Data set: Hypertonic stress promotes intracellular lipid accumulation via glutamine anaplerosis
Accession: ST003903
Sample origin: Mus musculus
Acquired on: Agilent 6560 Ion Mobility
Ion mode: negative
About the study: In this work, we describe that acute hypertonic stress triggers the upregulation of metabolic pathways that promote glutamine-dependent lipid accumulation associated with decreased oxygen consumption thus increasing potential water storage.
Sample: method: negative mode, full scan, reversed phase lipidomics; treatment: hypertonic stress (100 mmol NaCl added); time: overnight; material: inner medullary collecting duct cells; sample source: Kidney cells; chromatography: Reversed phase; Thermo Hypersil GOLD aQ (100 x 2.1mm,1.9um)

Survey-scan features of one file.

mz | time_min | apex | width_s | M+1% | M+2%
185.0815 | 7.56 | 1.0e4 | 28 | - | -
583.0281 | 7.56 | 9.5e3 | 83 | - | -
621.0325 | 7.56 | 9.3e3 | 218 | - | -
491.2787 | 7.56 | 9.2e3 | 9 | - | -
441.0157 | 7.56 | 8.9e3 | 34 | - | -
403.1967 | 7.56 | 8.7e3 | 30 | - | -
571.0277 | 7.56 | 8.7e3 | 46 | - | -
254.9877 | 7.56 | 8.5e3 | 21 | - | -
481.4252 | 7.56 | 8.4e3 | 63 | - | -
783.0453 | 7.56 | 8.3e3 | 189 | - | -
409.0104 | 7.56 | 8.1e3 | 118 | - | -
245.1026 | 7.56 | 8.0e3 | 31 | - | -
669.4577 | 7.57 | 1.0e4 | 6 | - | -
427.0169 | 7.57 | 9.3e3 | 38 | - | -
231.0039 | 7.57 | 9.0e3 | 27 | - | -
525.0248 | 7.57 | 8.7e3 | 29 | - | -
423.3843 | 7.59 | 2.1e4 | 12 | - | -
276.9991 | 7.59 | 9.0e3 | 15 | - | -
553.0247 | 7.59 | 8.7e3 | 98 | - | -
335.0071 | 7.59 | 8.7e3 | 38 | - | -
139.0763 | 7.59 | 7.9e3 | 17 | - | -
437.0174 | 7.61 | 1.1e4 | 94 | - | -
451.0168 | 7.61 | 1.1e4 | 60 | - | -
617.0304 | 7.61 | 8.7e3 | 101 | - | -
607.0369 | 7.61 | 8.1e3 | 11 | - | -
319.2645 | 7.62 | 1.6e4 | 8 | - | -
421.0101 | 7.62 | 9.6e3 | 9 | - | -
345.0098 | 7.62 | 9.5e3 | 33 | - | -
385.0113 | 7.62 | 9.1e3 | 117 | - | -
443.0168 | 7.62 | 9.1e3 | 98 | - | -
693.0338 | 7.62 | 8.5e3 | 11 | - | -
487.3548 | 7.62 | 8.5e3 | 7 | - | -
377.0120 | 7.62 | 8.1e3 | 37 | - | -
297.0024 | 7.64 | 9.7e3 | 20 | - | -
349.0078 | 7.64 | 9.3e3 | 39 | - | -
835.0499 | 7.64 | 8.3e3 | 116 | - | -
457.0168 | 7.66 | 8.7e3 | 87 | - | -
158.9769 | 7.67 | 7.9e3 | 20 | - | -
299.0031 | 7.69 | 9.3e3 | 77 | - | -
230.9877 | 7.69 | 9.1e3 | 27 | - | -
533.2929 | 7.69 | 8.0e3 | 15 | - | -
325.2746 | 7.70 | 1.1e4 | 11 | - | -
617.0265 | 7.72 | 7.7e3 | 8 | - | -
273.0100 | 7.74 | 1.0e4 | 89 | - | -
276.9959 | 7.74 | 9.7e3 | 8 | - | -
365.0122 | 7.74 | 9.3e3 | 95 | - | -
275.0016 | 7.75 | 8.0e3 | 8 | - | -
648.4246 | 7.77 | 1.0e4 | 9 | 43 | -
267.0001 | 7.77 | 8.4e3 | 23 | - | -
301.0059 | 7.80 | 1.2e4 | 183 | - | -
254.9935 | 7.80 | 1.0e4 | 8 | - | -
242.9919 | 7.82 | 1.1e4 | 5 | - | -
508.3408 | 7.84 | 1.2e4 | 9 | - | -
379.0098 | 7.84 | 9.6e3 | 44 | - | -
409.0112 | 7.85 | 9.5e3 | 38 | - | -
335.0057 | 7.85 | 9.3e3 | 55 | - | -
343.0067 | 7.85 | 8.6e3 | 165 | - | -
292.9979 | 7.85 | 8.5e3 | 19 | - | -
289.0078 | 7.89 | 9.4e3 | 103 | - | -
220.9850 | 7.89 | 8.1e3 | 40 | - | -
245.0018 | 7.90 | 1.0e4 | 38 | - | -
385.0121 | 7.90 | 9.6e3 | 44 | - | -
304.9976 | 7.90 | 9.3e3 | 25 | - | -
475.0200 | 7.90 | 9.3e3 | 91 | - | -
244.9846 | 7.92 | 7.9e3 | 18 | - | -
355.0133 | 7.94 | 1.2e4 | 95 | - | -
283.0062 | 7.94 | 9.1e3 | 40 | - | -
337.0091 | 7.94 | 8.5e3 | 16 | - | -
303.0043 | 7.94 | 7.7e3 | 10 | - | -
274.9979 | 7.95 | 1.0e4 | 55 | - | -
325.0018 | 7.95 | 1.0e4 | 69 | - | -
279.0042 | 7.95 | 8.2e3 | 97 | - | -
311.0063 | 7.95 | 7.6e3 | 126 | - | -
483.0190 | 7.97 | 1.0e4 | 69 | - | -
299.0040 | 7.97 | 9.8e3 | 10 | - | -
254.9873 | 7.97 | 9.5e3 | 19 | - | -
305.0209 | 7.97 | 8.5e3 | 28 | - | -
327.0039 | 7.97 | 8.0e3 | 59 | - | -
763.0401 | 7.97 | 7.8e3 | 13 | - | -
411.0141 | 7.99 | 1.0e4 | 160 | - | -
361.0099 | 7.99 | 1.0e4 | 190 | - | -
387.0143 | 7.99 | 9.6e3 | 109 | - | -
329.0069 | 7.99 | 9.6e3 | 28 | - | -
375.0079 | 7.99 | 9.0e3 | 79 | - | -
369.0099 | 7.99 | 8.8e3 | 5 | - | -
251.0050 | 7.99 | 8.3e3 | 14 | - | -
204.9909 | 8.00 | 1.4e4 | 136 | - | -
287.0003 | 8.00 | 1.1e4 | 43 | - | -
425.3105 | 8.00 | 9.5e3 | 6 | - | -
719.0411 | 8.00 | 9.4e3 | 168 | - | -
146.9658 | 8.02 | 1.5e4 | 126 | - | -
363.0120 | 8.02 | 1.0e4 | 8 | - | -
393.0123 | 8.02 | 8.6e3 | 95 | - | -
525.0252 | 8.04 | 8.7e3 | 36 | - | -
539.4673 | 8.04 | 7.8e3 | 25 | - | -
648.4239 | 8.05 | 1.4e4 | 10 | - | -
453.3944 | 8.05 | 1.2e4 | 22 | - | -
355.0099 | 8.05 | 9.5e3 | 6 | - | -
219.0047 | 8.05 | 8.2e3 | 21 | - | -
265.1474 | 8.05 | 7.6e3 | 9 | - | -
